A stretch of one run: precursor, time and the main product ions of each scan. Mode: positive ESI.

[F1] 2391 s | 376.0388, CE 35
307.976 1000

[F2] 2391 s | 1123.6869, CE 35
1105.638 252
1095.666 34
1066.723 36
1065.614 1000
1037.656 38
994.608 75
898.578 21

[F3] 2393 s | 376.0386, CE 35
307.976 1000

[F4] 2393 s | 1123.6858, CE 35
1105.669 239
1095.660 35
1066.710 39
1065.602 1000
1037.683 37
994.583 75
863.460 25

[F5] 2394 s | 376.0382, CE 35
308.004 1000

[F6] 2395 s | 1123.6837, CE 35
1105.656 247
1095.641 33
1066.713 34
1065.604 1000
1037.629 44
994.594 68
863.559 24

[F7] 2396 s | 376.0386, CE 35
307.970 1000

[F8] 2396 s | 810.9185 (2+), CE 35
1165.532 99
1164.488 185
788.522 79
787.887 97
737.465 94
736.565 1000
727.849 80
722.639 138
680.082 511
666.086 148

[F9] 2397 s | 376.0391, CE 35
307.962 1000

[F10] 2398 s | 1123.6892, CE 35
1105.641 241
1095.629 33
1066.701 41
1065.614 1000
1037.605 43
994.603 77
863.412 21

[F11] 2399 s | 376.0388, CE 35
307.975 1000

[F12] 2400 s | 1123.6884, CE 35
1105.655 246
1095.643 35
1066.731 31
1065.617 1000
1037.629 43
994.588 75
863.503 22

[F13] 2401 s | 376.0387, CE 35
307.957 1000

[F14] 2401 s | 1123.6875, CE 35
1105.656 242
1095.660 38
1066.615 42
1065.634 1000
1037.654 41
994.589 78
863.578 25

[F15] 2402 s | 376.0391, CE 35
307.991 1000

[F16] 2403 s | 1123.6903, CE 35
1105.681 244
1095.654 38
1066.645 40
1065.604 1000
1037.668 40
994.606 75
863.526 20

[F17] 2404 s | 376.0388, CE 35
307.935 1000

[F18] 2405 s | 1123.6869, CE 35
1105.695 244
1095.663 35
1066.586 31
1065.626 1000
1037.678 42
994.626 74
863.486 26

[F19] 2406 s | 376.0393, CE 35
307.980 1000

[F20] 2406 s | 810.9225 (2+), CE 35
1165.544 108
1164.529 170
1065.500 80
788.078 181
737.480 82
736.595 1000
722.586 151
680.517 234
679.849 323
666.074 146

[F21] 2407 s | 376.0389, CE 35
307.962 1000

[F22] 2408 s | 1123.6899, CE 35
1105.665 249
1095.653 37
1066.617 41
1065.623 1000
1037.649 42
994.604 77
863.437 27

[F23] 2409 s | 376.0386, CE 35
307.986 1000

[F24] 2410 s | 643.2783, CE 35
611.194 1000
490.185 36
325.211 24

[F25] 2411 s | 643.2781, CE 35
611.226 1000
490.176 35
325.263 23

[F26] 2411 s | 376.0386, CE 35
307.988 1000

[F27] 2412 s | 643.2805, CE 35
611.207 1000
490.238 38
325.124 25

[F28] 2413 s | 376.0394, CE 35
307.959 1000

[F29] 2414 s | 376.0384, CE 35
307.949 1000

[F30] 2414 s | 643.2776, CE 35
611.204 1000
490.156 36
325.158 26

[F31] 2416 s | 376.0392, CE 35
307.970 1000

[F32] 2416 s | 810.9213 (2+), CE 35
1221.560 74
1165.566 84
1164.527 160
793.540 71
788.083 178
736.651 1000
722.675 144
680.463 238
679.809 275
666.066 136

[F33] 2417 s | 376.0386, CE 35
307.964 1000

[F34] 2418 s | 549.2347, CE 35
537.373 143
531.128 1000
521.103 104
513.138 81
505.248 125
461.727 87
417.319 88
397.095 312
387.207 207
221.086 286

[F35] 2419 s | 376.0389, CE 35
307.959 1000

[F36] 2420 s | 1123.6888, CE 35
1105.655 242
1095.656 34
1066.612 37
1065.628 1000
1037.635 42
994.597 73
863.463 27

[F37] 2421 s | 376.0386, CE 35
307.988 1000

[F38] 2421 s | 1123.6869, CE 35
1105.665 226
1095.595 38
1066.695 49
1065.600 1000
1037.617 41
994.549 82
863.560 21

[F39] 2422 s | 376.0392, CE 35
307.935 1000

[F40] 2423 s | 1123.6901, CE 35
1105.672 234
1095.667 39
1066.615 38
1065.601 1000
1037.624 39
994.608 72
863.409 27

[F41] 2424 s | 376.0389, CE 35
307.959 1000

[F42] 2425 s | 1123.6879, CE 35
1105.650 233
1095.634 38
1066.617 35
1065.624 1000
1037.623 47
994.583 76
863.402 23

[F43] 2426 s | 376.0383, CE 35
307.991 1000

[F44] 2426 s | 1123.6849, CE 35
1105.653 242
1095.642 39
1066.656 46
1065.624 1000
1037.607 41
994.553 74
863.428 25

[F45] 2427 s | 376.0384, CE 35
307.975 1000

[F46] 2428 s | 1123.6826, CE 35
1105.647 255
1095.600 33
1066.615 32
1065.607 1000
1037.619 39
994.564 70
863.470 23

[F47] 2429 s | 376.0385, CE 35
308.035 1000

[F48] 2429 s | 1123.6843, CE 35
1105.653 240
1095.645 36
1066.705 39
1065.609 1000
1037.604 36
994.585 75
863.505 24

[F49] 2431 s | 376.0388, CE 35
307.969 1000

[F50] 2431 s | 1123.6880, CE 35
1105.660 242
1095.636 36
1066.703 35
1065.602 1000
1037.665 36
994.600 69
863.516 28

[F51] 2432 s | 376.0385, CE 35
307.979 1000

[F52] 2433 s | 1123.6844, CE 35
1105.676 244
1095.635 39
1066.686 34
1065.623 1000
1037.648 42
994.575 81

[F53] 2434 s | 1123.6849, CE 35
1105.642 242
1095.638 33
1066.660 34
1065.624 1000
1037.622 40
994.578 77
863.527 23

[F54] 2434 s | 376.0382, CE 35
307.976 1000

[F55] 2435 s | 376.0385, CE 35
307.954 1000

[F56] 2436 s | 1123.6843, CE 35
1105.645 242
1095.649 36
1066.613 36
1065.626 1000
1037.626 37
994.568 79
863.571 24

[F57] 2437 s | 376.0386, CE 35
307.960 1000

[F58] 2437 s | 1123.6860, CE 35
1105.659 245
1095.645 38
1066.702 32
1065.637 1000
1037.602 43
994.582 76
863.413 30

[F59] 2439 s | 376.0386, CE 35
307.952 1000

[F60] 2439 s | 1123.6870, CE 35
1105.664 251
1095.659 38
1066.635 39
1065.598 1000
1037.649 43
994.561 76
863.454 26

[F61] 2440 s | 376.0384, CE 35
307.974 1000

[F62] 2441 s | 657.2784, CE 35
613.301 88
407.144 1000
363.327 605
346.227 38
275.135 64

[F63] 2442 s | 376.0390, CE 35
307.969 1000

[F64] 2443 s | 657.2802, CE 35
613.302 96
407.157 1000
363.241 563
346.185 38
275.257 55

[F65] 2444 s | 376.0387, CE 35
307.965 1000

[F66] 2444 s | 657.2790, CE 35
613.349 46
407.143 1000
363.238 476
346.282 28
275.241 43

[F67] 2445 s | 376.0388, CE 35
307.998 1000

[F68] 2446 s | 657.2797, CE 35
613.319 44
407.141 1000
363.255 415
346.251 34
275.211 39

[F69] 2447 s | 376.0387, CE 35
307.985 1000

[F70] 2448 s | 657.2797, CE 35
613.244 42
407.125 1000
363.202 426
346.330 28
275.099 47

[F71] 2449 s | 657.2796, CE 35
613.329 38
407.141 1000
363.235 430
346.192 32
275.142 47

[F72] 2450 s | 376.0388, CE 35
307.989 1000

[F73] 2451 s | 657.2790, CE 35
613.283 37
407.135 1000
363.227 396
346.285 28
275.194 45

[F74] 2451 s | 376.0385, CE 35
307.984 1000

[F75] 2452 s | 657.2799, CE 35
613.383 34
407.151 1000
363.258 398
346.295 29
275.242 44

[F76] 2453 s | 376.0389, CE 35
307.967 1000

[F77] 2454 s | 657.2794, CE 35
625.149 24
613.321 37
407.150 1000
363.234 396
346.251 24
275.128 41

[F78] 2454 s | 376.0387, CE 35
307.981 1000

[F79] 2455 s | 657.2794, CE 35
613.414 36
407.128 1000
363.262 397
346.176 24
275.120 40

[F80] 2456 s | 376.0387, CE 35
307.989 1000

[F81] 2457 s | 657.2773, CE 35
613.316 30
407.145 1000
363.264 385
346.242 25
275.256 42

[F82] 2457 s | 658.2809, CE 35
626.207 50
614.353 129
408.149 1000
407.177 677
364.293 410
363.226 317
347.236 26
346.255 20
276.230 31
275.144 42

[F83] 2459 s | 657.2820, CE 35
613.334 27
407.144 1000
363.239 375
346.270 26
275.221 44

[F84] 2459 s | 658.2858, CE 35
614.254 100
408.176 1000
407.171 595
364.235 402
363.259 269
347.268 23
276.113 23
275.127 37

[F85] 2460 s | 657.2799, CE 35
613.352 29
407.127 1000
363.235 374
346.296 24
275.210 42

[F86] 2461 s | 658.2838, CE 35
614.274 100
408.151 1000
407.137 645
364.331 417
363.217 284
347.226 26
346.397 23
276.250 29
275.139 46

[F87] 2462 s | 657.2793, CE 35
613.261 23
407.140 1000
363.219 363
346.296 26
275.120 37

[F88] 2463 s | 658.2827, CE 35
614.325 182
408.164 1000
407.167 637
364.227 465
363.218 331
347.216 27
346.217 22
276.255 35
275.076 47

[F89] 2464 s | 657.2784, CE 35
613.262 30
407.122 1000
363.228 378
346.221 28
275.135 44

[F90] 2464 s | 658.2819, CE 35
614.256 106
408.136 1000
407.157 646
364.309 391
363.226 315
347.243 24
346.214 22
276.162 36
275.041 47

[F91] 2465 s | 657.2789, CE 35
613.282 30
407.138 1000
363.224 384
346.297 25
275.204 39

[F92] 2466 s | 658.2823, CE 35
614.249 161
408.146 1000
407.149 618
364.326 446
363.253 292
347.313 21
346.203 22
276.205 35
275.144 49

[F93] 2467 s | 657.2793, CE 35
613.304 23
407.120 1000
363.214 367
346.229 26
275.224 44

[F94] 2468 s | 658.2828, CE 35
614.247 135
408.139 1000
407.128 691
364.316 386
363.220 296
347.241 27
346.269 20
276.199 25
275.156 45

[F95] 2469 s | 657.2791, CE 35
613.279 29
407.135 1000
363.236 369
346.296 28
275.214 39

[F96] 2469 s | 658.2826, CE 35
614.295 126
408.153 1000
407.128 665
364.239 433
363.256 309
347.195 26
276.193 33
275.175 43

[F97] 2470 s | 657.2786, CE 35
613.381 26
407.143 1000
363.269 357
346.184 23
275.147 37

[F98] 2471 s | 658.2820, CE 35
614.236 76
408.125 1000
407.119 653
364.258 395
363.228 275
347.267 34
346.189 33
276.168 27
275.144 37

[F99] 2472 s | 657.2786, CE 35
613.375 28
407.150 1000
363.240 369
346.289 23
275.209 40

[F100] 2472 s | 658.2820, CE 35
614.356 113
408.219 1000
407.138 663
364.235 397
363.230 280
276.247 40
275.169 34

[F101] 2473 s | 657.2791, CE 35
613.340 29
407.122 1000
363.245 359
346.235 25
275.151 43

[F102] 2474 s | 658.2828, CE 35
614.368 67
408.229 1000
407.145 606
364.284 345
363.324 297
347.300 21
276.117 25
275.158 51

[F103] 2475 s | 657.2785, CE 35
613.308 28
407.111 1000
363.232 342
346.282 29
275.216 41

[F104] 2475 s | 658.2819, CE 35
614.292 99
408.161 1000
407.179 667
364.312 382
363.254 263
347.265 26
276.223 33
275.136 45

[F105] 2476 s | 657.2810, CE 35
613.267 26
407.121 1000
363.251 369
346.223 26
275.134 43

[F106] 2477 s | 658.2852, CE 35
614.356 96
408.246 1000
407.156 711
364.284 379
363.317 322
347.272 26
346.294 23
276.237 31
275.188 37

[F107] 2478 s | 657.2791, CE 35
613.304 28
407.147 1000
363.237 357
346.279 26
275.103 39

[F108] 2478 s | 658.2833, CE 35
614.305 114
408.125 1000
407.146 710
364.258 392
363.206 268
347.318 31
276.204 28
275.147 45

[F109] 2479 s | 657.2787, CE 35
613.354 29
407.136 1000
363.243 364
346.189 28
275.233 38

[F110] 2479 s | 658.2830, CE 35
614.412 75
408.214 1000
407.159 652
364.251 406
363.242 301
347.317 23
276.198 32
275.127 41

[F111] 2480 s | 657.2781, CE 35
613.285 30
407.133 1000
363.250 362
346.178 24
275.132 37

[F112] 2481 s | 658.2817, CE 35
614.394 110
408.129 1000
407.130 630
364.228 391
363.231 300
347.322 24
346.253 22
276.203 38
275.139 44

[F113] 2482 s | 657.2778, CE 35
613.297 26
407.110 1000
363.259 376
346.256 26
275.175 42

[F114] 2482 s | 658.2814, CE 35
614.371 81
408.252 1000
407.158 668
364.228 412
363.242 285
347.339 28
276.151 29
275.158 39

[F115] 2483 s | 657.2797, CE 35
613.278 31
407.136 1000
363.242 382
346.210 27
275.159 46

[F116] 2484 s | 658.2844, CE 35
614.256 59
408.147 1000
407.132 649
364.224 366
363.227 282
347.320 28
276.221 35
275.111 37

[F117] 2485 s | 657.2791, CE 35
613.363 26
407.148 1000
363.253 378
346.202 27
275.244 41

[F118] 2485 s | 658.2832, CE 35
614.319 68
408.121 1000
407.129 649
364.252 397
363.210 268
347.306 26
346.290 30
276.219 36
275.208 46

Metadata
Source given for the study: Eucalyptus camaldulensis
Acquired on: LTQ-FT (Thermo Fisher Scientific)
Run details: organism: Eucalyptus camaldulensis; tissue: leaf; isolate: KDRI2022_SE32_EC0001
Title: Eucalyptus camaldulensis leaf metabolite analysis
Repository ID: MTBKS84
